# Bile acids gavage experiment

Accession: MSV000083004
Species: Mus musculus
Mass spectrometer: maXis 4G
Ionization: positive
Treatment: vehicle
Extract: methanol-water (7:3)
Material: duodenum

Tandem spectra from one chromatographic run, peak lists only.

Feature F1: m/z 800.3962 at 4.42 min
> 40 %: 462.2660, 480.2756, 481.2788
10–40 %: 463.2708, 478.2531, 496.2661, 498.2848, 499.2887, 516.2957, 538.2831
≤ 10 %: 337.2479, 342.2288, 464.2706, 539.2805

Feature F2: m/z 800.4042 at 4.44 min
> 40 %: 480.2768
10–40 %: 337.2445, 462.2693, 463.2629, 481.2798, 482.2675, 496.2690, 498.2904, 538.2767, 539.2855
≤ 10 %: 279.1320, 499.2951, 516.3022, 533.3098

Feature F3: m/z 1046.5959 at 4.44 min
> 40 %: 480.2760
10–40 %: 462.2686, 481.2818, 496.2719, 497.2748, 498.2839, 516.2997, 538.2820, 1031.5856, 1032.5892
≤ 10 %: 482.2737, 514.2790, 531.3105, 536.2598

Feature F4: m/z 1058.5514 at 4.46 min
> 40 %: 480.2766, 538.2814, 539.2809
10–40 %: 126.0225, 462.2603, 481.2760, 496.2699, 497.2696, 498.2836, 499.2848, 516.2920, 536.2629, 537.2756, 540.2800

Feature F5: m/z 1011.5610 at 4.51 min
> 40 %: 496.2725
10–40 %: 462.2626, 480.2807, 497.2774, 498.2827
≤ 10 %: 337.2531, 356.2079, 460.2567, 463.2773, 478.2551, 479.2657, 481.2753, 886.5480, 923.8136

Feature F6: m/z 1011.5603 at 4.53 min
> 40 %: 496.2709
10–40 %: 464.2762, 478.2694, 480.2734, 481.2848, 497.2722, 498.2804
≤ 10 %: 130.0652, 355.2607, 462.2608, 465.2828, 479.2622, 482.2937, 499.2903

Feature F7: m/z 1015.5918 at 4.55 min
> 40 %: 464.2804, 480.2758, 496.2715, 498.2873
10–40 %: 462.2717, 465.2874, 478.2631, 481.2812, 482.2885, 497.2811, 499.2824, 500.2988
≤ 10 %: 463.2653, 501.2923

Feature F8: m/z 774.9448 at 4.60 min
> 40 %: 462.2650, 480.2769, 498.2874
10–40 %: 463.2699, 481.2801, 499.2894, 516.2976, 517.3012
≤ 10 %: 337.2487, 464.2675, 478.2626, 482.2801, 500.2875, 538.2811

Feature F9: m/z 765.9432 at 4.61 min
> 40 %: 462.2638, 480.2773, 498.2847, 516.2967
10–40 %: 337.2555, 463.2710, 464.2840, 481.2766, 482.2776, 499.2921, 517.2999, 534.2220
≤ 10 %: 460.2464, 500.2999

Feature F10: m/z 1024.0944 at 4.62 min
> 40 %: 462.2696, 480.2766, 498.2861, 516.2983
10–40 %: 463.2630, 481.2728, 496.2694, 499.2880, 500.2891, 517.2934, 518.2864, 1015.5900, 1016.5943, 1017.5928

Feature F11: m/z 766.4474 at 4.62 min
> 40 %: 462.2657, 480.2769, 498.2892
10–40 %: 463.2675, 464.2792, 481.2780, 482.2754, 499.2887, 500.2905, 516.2976, 517.3080
≤ 10 %: 337.2477, 465.2722, 518.2922

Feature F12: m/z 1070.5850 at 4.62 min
> 40 %: 462.2667, 480.2775, 498.2868, 516.2933, 538.2755, 1053.5670
10–40 %: 463.2778, 481.2792, 499.2837, 533.3265, 534.3286, 536.2693, 539.2838, 1051.5244

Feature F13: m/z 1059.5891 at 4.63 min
> 40 %: 462.2650, 480.2792, 498.2848, 516.3007, 517.2964, 533.3240, 1031.5867
10–40 %: 499.2977, 534.3270, 538.2810, 1032.5880, 1033.6069, 1053.5811, 1054.5822

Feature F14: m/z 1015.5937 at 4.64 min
> 40 %: 462.2650, 480.2769, 498.2878
10–40 %: 463.2704, 481.2795, 499.2899, 516.2972, 517.3035
≤ 10 %: 337.2491, 464.2690, 482.2765, 500.2905, 518.3049, 1015.6018

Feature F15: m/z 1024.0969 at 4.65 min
> 40 %: 498.2874, 516.2956
10–40 %: 462.2647, 480.2715, 481.2785, 499.2943, 517.3032, 518.2912, 1015.5965, 1016.5838, 1017.5971
≤ 10 %: 463.2714, 478.2525, 533.3292

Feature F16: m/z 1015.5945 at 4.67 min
> 40 %: 462.2664, 480.2760, 498.2867
10–40 %: 337.2515, 463.2646, 464.2675, 481.2784, 499.2877, 516.2989
≤ 10 %: 482.2725, 500.2897, 517.2984, 518.2977, 1015.6010

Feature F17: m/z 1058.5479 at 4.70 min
> 40 %: 480.2770, 498.2880, 516.2919, 533.3260, 534.3209, 1031.5889, 1032.5967
10–40 %: 462.2614, 499.2903, 517.3023, 538.2769, 1053.5554, 1054.5802, 1055.5792

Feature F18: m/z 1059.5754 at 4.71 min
> 40 %: 462.2653, 498.2888, 516.2990, 533.3199, 1031.5807, 1032.5934
10–40 %: 480.2759, 517.3066, 535.3132, 538.2751, 1033.5824, 1053.5756, 1054.5785, 1055.5720

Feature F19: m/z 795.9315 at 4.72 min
> 40 %: 462.2649, 480.2790, 498.2887, 516.2985, 538.2864
10–40 %: 463.2687, 464.2689, 481.2820, 482.2744, 499.2903, 517.3035, 533.3185, 534.3224, 539.2795

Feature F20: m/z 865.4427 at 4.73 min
> 40 %: 436.2216, 462.2675, 535.2854
10–40 %: 256.1271, 280.1605, 295.1324, 394.2001, 426.2279, 437.2210, 454.2296, 536.2814, 553.3029, 610.3129, 700.3706

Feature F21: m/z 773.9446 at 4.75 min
> 40 %: 462.2651, 480.2750, 498.2864
10–40 %: 337.2513, 463.2683, 481.2787, 499.2911, 516.2974
≤ 10 %: 464.2672, 482.2781, 500.2884, 517.3021, 518.2995

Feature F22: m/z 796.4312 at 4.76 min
> 40 %: 462.2643, 480.2739, 498.2869, 516.2990, 538.2826
10–40 %: 463.2701, 481.2822, 482.2795, 499.2896, 517.2969, 532.3125, 533.3237, 539.2827, 540.2783

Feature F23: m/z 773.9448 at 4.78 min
> 40 %: 462.2639, 480.2742, 498.2848
10–40 %: 337.2510, 463.2686, 481.2776, 499.2903, 516.2945
≤ 10 %: 338.2511, 464.2651, 482.2758, 500.2864, 517.2993, 518.2944

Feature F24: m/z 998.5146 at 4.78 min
> 40 %: 462.2649, 480.2757
10–40 %: 463.2682, 464.2728, 481.2856, 482.2773, 498.2902, 499.2885, 516.2920
≤ 10 %: 337.2491, 500.2971, 538.2747, 539.2875

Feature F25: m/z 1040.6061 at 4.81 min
> 40 %: 498.2880, 516.2942, 1031.5863, 1032.6025
10–40 %: 462.2612, 480.2730, 499.2872, 500.2877, 533.3252, 534.3110, 538.2818, 539.2800, 1033.5914
≤ 10 %: 463.2721

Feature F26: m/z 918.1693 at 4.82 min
> 40 %: 462.2646, 480.2756
10–40 %: 173.0976, 308.2069, 337.2472, 404.2062, 445.2388, 459.1855, 463.2658, 464.2780, 498.2999, 516.2842, 538.2783, 746.7366

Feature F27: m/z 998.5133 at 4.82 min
> 40 %: 462.2651, 498.2872
10–40 %: 337.2512, 463.2677, 464.2718, 480.2757, 481.2806, 516.3066
≤ 10 %: 215.1332, 319.1981, 465.2812, 517.3040, 538.2773, 989.1006

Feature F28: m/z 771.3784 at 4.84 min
> 40 %: 462.2662
10–40 %: 180.1021, 303.1696, 337.2502, 356.1328, 463.2733, 480.2759, 481.2777, 498.2848
≤ 10 %: 304.1771, 338.2567, 464.2713, 481.2173, 482.2758

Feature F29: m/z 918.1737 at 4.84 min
> 40 %: 462.2640, 538.2758
10–40 %: 102.0559, 132.1054, 197.1295, 331.1423, 447.2500, 464.2690, 465.2886, 470.2361, 480.2690, 482.2884, 498.2982, 746.4127

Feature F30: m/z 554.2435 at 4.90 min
> 40 %: 148.0032, 554.2441
10–40 %: 184.0757, 337.2466, 413.2634, 484.2491, 502.2598, 520.2638, 536.2210
≤ 10 %: 377.2393, 395.2478, 500.2132, 537.2408, 539.2830
